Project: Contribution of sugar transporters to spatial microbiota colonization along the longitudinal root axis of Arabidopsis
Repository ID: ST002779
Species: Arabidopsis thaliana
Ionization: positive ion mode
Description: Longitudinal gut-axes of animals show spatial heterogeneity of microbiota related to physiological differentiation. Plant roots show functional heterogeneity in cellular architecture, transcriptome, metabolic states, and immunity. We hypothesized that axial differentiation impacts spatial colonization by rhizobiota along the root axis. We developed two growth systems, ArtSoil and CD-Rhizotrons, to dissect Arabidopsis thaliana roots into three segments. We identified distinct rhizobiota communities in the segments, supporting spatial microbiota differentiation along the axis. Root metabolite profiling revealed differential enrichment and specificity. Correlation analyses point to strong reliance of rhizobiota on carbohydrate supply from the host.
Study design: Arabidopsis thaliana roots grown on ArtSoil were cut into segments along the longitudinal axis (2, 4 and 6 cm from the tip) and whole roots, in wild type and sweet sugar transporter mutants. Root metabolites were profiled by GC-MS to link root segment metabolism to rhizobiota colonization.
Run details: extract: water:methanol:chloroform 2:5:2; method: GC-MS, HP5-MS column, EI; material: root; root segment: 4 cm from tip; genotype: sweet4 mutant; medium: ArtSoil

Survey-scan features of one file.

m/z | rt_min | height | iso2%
282.0 | 24.68 | 1.1e4 | -
504.1 | 24.68 | 4.1e3 | -
371.1 | 24.68 | 1.7e3 | 29
295.1 | 24.68 | 1.2e4 | 22
431.1 | 24.68 | 6.7e3 | -
370.1 | 24.68 | 3.1e3 | -
505.1 | 24.68 | 2.9e3 | -
361.1 | 24.68 | 2.2e3 | -
341.0 | 24.68 | 1.1e4 | -
369.1 | 24.68 | 6.6e3 | -
268.0 | 24.68 | 2.2e3 | -
206.0 | 24.68 | 1.8e3 | -
342.0 | 24.69 | 4.1e3 | -
325.0 | 24.69 | 2.7e3 | -
145.0 | 24.69 | 1.8e3 | -
204.0 | 24.76 | 4.8e3 | -
361.1 | 24.76 | 2.7e3 | -
156.0 | 24.81 | 2.0e3 | -
179.1 | 24.94 | 5.0e3 | -
237.0 | 24.94 | 2.2e3 | -
71.1 | 24.95 | 4.4e3 | -
192.0 | 24.95 | 4.3e3 | -
97.0 | 24.95 | 2.9e3 | -
236.1 | 24.95 | 5.4e3 | -
238.1 | 24.95 | 2.9e3 | -
219.1 | 24.96 | 5.3e3 | -
488.4 | 24.96 | 2.9e3 | 19
83.0 | 24.97 | 2.2e3 | -
119.0 | 25.00 | 2.3e3 | -
81.0 | 25.46 | 2.4e3 | -
145.0 | 25.46 | 2.0e3 | -
130.0 | 25.47 | 1.8e3 | -
385.3 | 25.47 | 2.0e3 | -
129.0 | 25.49 | 5.9e3 | -
97.0 | 25.49 | 2.7e3 | -
156.0 | 25.69 | 2.0e3 | -
503.1 | 25.84 | 5.1e3 | -
357.0 | 25.84 | 4.9e3 | -
324.9 | 25.84 | 1.9e3 | -
429.1 | 25.84 | 1.5e4 | 29
295.1 | 25.84 | 9.5e3 | 18
356.1 | 25.84 | 8.2e3 | -
401.0 | 25.84 | 2.6e3 | -
341.0 | 25.85 | 9.0e3 | -
415.0 | 25.85 | 2.7e3 | -
504.1 | 25.85 | 2.6e3 | -
358.0 | 25.85 | 1.9e3 | -
328.0 | 25.85 | 1.7e3 | -
370.1 | 25.85 | 1.9e3 | -
369.1 | 25.85 | 4.6e3 | -
505.1 | 25.86 | 2.0e3 | -
97.0 | 25.90 | 2.6e3 | -
316.2 | 25.94 | 7.1e3 | -
175.1 | 25.95 | 3.6e3 | -
156.1 | 26.01 | 1.8e3 | -
97.0 | 26.39 | 2.2e3 | -
97.0 | 26.60 | 2.2e3 | -
183.1 | 26.68 | 1.7e3 | -
96.9 | 26.69 | 2.7e3 | -
97.0 | 26.82 | 2.0e3 | -
